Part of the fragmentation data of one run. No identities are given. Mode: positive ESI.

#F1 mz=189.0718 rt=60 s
strong (>30%): 115.053 118.063 142.063 143.071 146.058
medium (5-30%): 91.054 117.059 144.077 147.060 155.057 170.059

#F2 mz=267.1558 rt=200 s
strong (>30%): 129.068 131.084 159.079 249.111 267.154
medium (5-30%): 116.060 128.062 132.088 141.067 144.055 145.063 157.064 161.059 161.095 170.071 171.079 173.058 187.074 189.090 199.073 203.069 204.075 205.081 216.078 219.098 231.101 250.110 265.138

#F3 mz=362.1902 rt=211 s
strong (>30%): 362.191

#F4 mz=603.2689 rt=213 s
strong (>30%): 227.058 245.068 415.163
medium (5-30%): 228.060 263.079 416.167
weak (<5%): 246.071 417.167

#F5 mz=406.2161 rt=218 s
strong (>30%): 406.216
medium (5-30%): 145.016

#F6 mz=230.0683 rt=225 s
strong (>30%): 105.032 149.058 160.989 178.999
medium (5-30%): 77.038 100.990 116.999 145.016 147.981 161.993 165.992 197.010
weak (<5%): 78.040 106.034 150.060 163.027 164.982 179.966 180.005 184.002 198.012

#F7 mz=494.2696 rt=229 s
strong (>30%): 494.270
medium (5-30%): 491.258

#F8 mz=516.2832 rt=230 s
strong (>30%): 516.283
weak (<5%): 144.076

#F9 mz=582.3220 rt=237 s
strong (>30%): 582.323
weak (<5%): 144.074 337.102 383.171 497.183 579.316 580.348

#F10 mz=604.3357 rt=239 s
strong (>30%): 604.336
weak (<5%): 133.083 365.132 391.210 601.826

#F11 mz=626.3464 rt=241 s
strong (>30%): 623.032
medium (5-30%): 541.010 624.031 626.350
weak (<5%): 456.980 476.992 478.989 540.004 542.013 559.017 622.033

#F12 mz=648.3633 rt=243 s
strong (>30%): 648.361
medium (5-30%): 337.101 645.352

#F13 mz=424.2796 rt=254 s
strong (>30%): 114.064 293.211
medium (5-30%): 81.069 86.073 91.052 95.086 109.096 119.086 121.063 121.100 125.091 131.084 139.112 140.068 140.114 155.105 163.109 165.129 167.071 167.104 193.119 223.126 275.200 294.220 311.220 367.211 424.277

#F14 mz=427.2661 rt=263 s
strong (>30%): 427.265
medium (5-30%): 114.065
weak (<5%): 95.047 139.112 145.096

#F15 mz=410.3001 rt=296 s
strong (>30%): 114.065
medium (5-30%): 295.230 354.229 366.262 369.193 375.207 410.296
weak (<5%): 407.233

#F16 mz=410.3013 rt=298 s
strong (>30%): 114.064
medium (5-30%): 115.066 295.225 333.170 410.299
weak (<5%): 272.190 296.227 366.265

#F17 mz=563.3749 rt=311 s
strong (>30%): 563.376
medium (5-30%): 561.338
weak (<5%): 505.304

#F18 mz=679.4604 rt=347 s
strong (>30%): 679.461
medium (5-30%): 365.138
weak (<5%): 311.134 335.218 337.278 357.199 366.144 367.203 677.413 677.449

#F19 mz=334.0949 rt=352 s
strong (>30%): 105.032 149.058 160.989 179.000
medium (5-30%): 106.035 150.062 161.993 197.010 249.042
weak (<5%): 77.038 147.982 215.022 267.053 327.052

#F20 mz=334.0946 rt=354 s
strong (>30%): 105.032 149.058 160.990
medium (5-30%): 106.035 150.061 179.000 197.010 249.042
weak (<5%): 77.037 147.983 161.992 180.002 215.022 267.053

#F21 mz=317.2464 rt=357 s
strong (>30%): 105.032 149.058
medium (5-30%): 97.063 109.063 150.062
weak (<5%): 77.037 106.034 107.083 145.102 149.131 317.248

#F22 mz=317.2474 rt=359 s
strong (>30%): 105.032 149.058
medium (5-30%): 150.061 207.033 225.043
weak (<5%): 77.037 106.034

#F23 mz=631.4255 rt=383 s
strong (>30%): 317.180 335.189
medium (5-30%): 318.184 319.184 336.193 337.196 353.200 365.135 509.372 631.423
weak (<5%): 571.396 595.406

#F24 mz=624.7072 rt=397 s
strong (>30%): 622.034
medium (5-30%): 477.992 540.010 623.037 624.703
weak (<5%): 393.972 455.991 475.998 558.021

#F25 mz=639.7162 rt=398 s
strong (>30%): 639.713
medium (5-30%): 133.085 636.441 637.374 637.709 638.044
weak (<5%): 111.079 124.080 144.075 163.112 177.112 213.111 247.211 271.135 343.224 365.139 366.135 407.206 556.971 595.346 595.692 596.026 610.015 621.346 637.448

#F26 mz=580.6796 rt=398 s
strong (>30%): 580.677
medium (5-30%): 578.368 578.669 579.006
weak (<5%): 89.059 121.064 133.086 165.093 166.091 177.112 189.046 199.096 233.075 247.206 291.232 363.180 365.140 407.206 419.225 451.232 495.261 538.963 551.314 552.301 578.870

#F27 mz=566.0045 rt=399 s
strong (>30%): 566.001
medium (5-30%): 563.994 564.329
weak (<5%): 85.102 89.057 102.065 121.064 133.085 144.078 147.081 165.092 177.113 199.094 233.072 247.207 271.152 287.149 365.143 407.205 419.233 451.234 495.261 551.313

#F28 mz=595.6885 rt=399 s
strong (>30%): 595.688
medium (5-30%): 593.347 593.682
weak (<5%): 89.059 121.064 133.085 144.076 165.092 166.089 177.113 247.207 271.152 321.131 365.137 407.207 451.238 463.253 551.322 551.660 565.986 573.321 580.682 592.419 594.015

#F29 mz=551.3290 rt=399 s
strong (>30%): 551.325
medium (5-30%): 549.320 549.652
weak (<5%): 89.058 102.065 121.065 124.081 133.085 144.077 177.111 184.073 233.071 247.206 315.187 331.178 363.182 397.216 407.207 451.230 452.240 463.257 495.260 507.281 548.391

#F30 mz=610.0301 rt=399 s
strong (>30%): 317.210 610.027
medium (5-30%): 318.213 566.002 566.335 607.433 608.018 608.358
weak (<5%): 133.087 149.096 166.092 177.112 188.100 309.175 339.191 451.233 497.944 507.311 536.654 566.669 567.003 571.332 578.366 606.430 607.374 608.435

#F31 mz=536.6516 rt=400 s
strong (>30%): 536.650
medium (5-30%): 534.344 534.642 534.842 534.981
weak (<5%): 89.059 121.065 133.086 147.080 165.091 177.112 189.042 233.068 247.208 271.153 277.098 287.152 375.202 407.209 419.229 451.232 463.258 495.262 507.284

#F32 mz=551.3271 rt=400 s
strong (>30%): 551.325
medium (5-30%): 549.317 549.656
weak (<5%): 89.059 121.064 133.086 144.076 165.090 177.113 233.070 247.209 259.081 271.154 287.149 407.209 449.230 451.236 495.255 507.297 521.977 529.293 539.288

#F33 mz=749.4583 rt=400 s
strong (>30%): 749.456
weak (<5%): 89.059 102.067 121.064 124.081 133.086 165.090 166.090 177.113 247.207 291.233 746.444 746.949

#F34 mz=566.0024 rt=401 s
strong (>30%): 566.000
medium (5-30%): 133.085 563.410 563.996 564.332
weak (<5%): 89.060 121.064 233.071 247.207 375.206 407.207 451.234 463.258 495.254 521.971 522.310 534.842 537.307 539.311 551.323 562.406 562.504 563.332 564.401

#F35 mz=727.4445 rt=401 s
strong (>30%): 727.442
weak (<5%): 89.059 102.066 121.064 124.080 133.086 155.100 165.091 177.112 247.207 291.233 724.432 724.936

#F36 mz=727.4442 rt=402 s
strong (>30%): 727.443
weak (<5%): 89.060 121.065 133.086 177.113 247.206 291.233 724.437 724.932

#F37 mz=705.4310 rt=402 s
strong (>30%): 705.429
weak (<5%): 89.059 121.064 133.085 177.112 247.207 291.234 365.139 702.418 702.921

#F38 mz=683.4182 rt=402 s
strong (>30%): 683.416
weak (<5%): 89.059 102.067 121.065 124.080 133.085 177.112 247.207 291.233 640.361 680.408 680.910 681.413

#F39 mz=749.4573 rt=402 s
strong (>30%): 749.457
weak (<5%): 89.059 102.066 133.087 177.112 247.207 291.231 683.415 683.918 684.428 691.398 705.426 746.437 746.946

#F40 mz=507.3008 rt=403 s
strong (>30%): 507.300
medium (5-30%): 121.064 233.070 451.232 505.293
weak (<5%): 89.058 91.054 126.064 133.086 174.074 181.063 271.156 331.180 353.691 419.236 485.273

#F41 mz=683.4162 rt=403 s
strong (>30%): 683.415
weak (<5%): 89.058 121.064 133.085 177.111 247.209 680.404 680.909 681.407

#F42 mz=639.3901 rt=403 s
strong (>30%): 639.388
weak (<5%): 89.059 121.064 133.085 247.207 596.337 596.833 636.381 636.882 637.378

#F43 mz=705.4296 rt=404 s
strong (>30%): 705.429
weak (<5%): 89.059 121.064 133.086 165.091 177.111 365.140 639.384 639.884 661.404 702.416 702.753 702.922 703.431

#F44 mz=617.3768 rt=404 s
strong (>30%): 617.374
weak (<5%): 89.059 121.064 124.079 133.085 177.114 247.206 331.953 393.972 413.978 415.977 455.993 475.996 477.993 540.011 558.023 574.322 614.366 614.868 615.371

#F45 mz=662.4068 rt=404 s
strong (>30%): 662.405
weak (<5%): 89.059 133.087 247.208 658.898 659.400

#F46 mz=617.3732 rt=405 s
strong (>30%): 617.372
medium (5-30%): 540.009
weak (<5%): 89.058 121.064 133.085 247.204 289.946 331.955 351.962 393.971 413.979 415.974 455.990 475.996 477.992 558.021 574.317 614.364 614.865 615.366

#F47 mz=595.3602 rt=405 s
strong (>30%): 595.359
weak (<5%): 89.059 121.064 133.085 177.110 247.207 463.255 552.305 592.353 592.851 593.349

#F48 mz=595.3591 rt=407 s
strong (>30%): 595.356
weak (<5%): 89.059 121.064 133.084 149.096 177.109 247.204 291.232 331.170 419.226 537.292 551.323 592.348 592.856 593.350

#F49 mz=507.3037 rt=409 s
strong (>30%): 507.303
medium (5-30%): 504.297
weak (<5%): 133.085 243.122 317.208 321.242 504.807 505.306 505.353

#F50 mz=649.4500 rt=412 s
strong (>30%): 649.450
weak (<5%): 335.190 337.104 617.364 646.388 646.893 647.397

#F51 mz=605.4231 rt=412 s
strong (>30%): 605.424
weak (<5%): 603.361

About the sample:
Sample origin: Homo sapiens
Acquired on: maXis
Material: vaginal swab
Method: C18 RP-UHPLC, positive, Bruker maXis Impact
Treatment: after probiotic supplement
Clinical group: pregnant
Data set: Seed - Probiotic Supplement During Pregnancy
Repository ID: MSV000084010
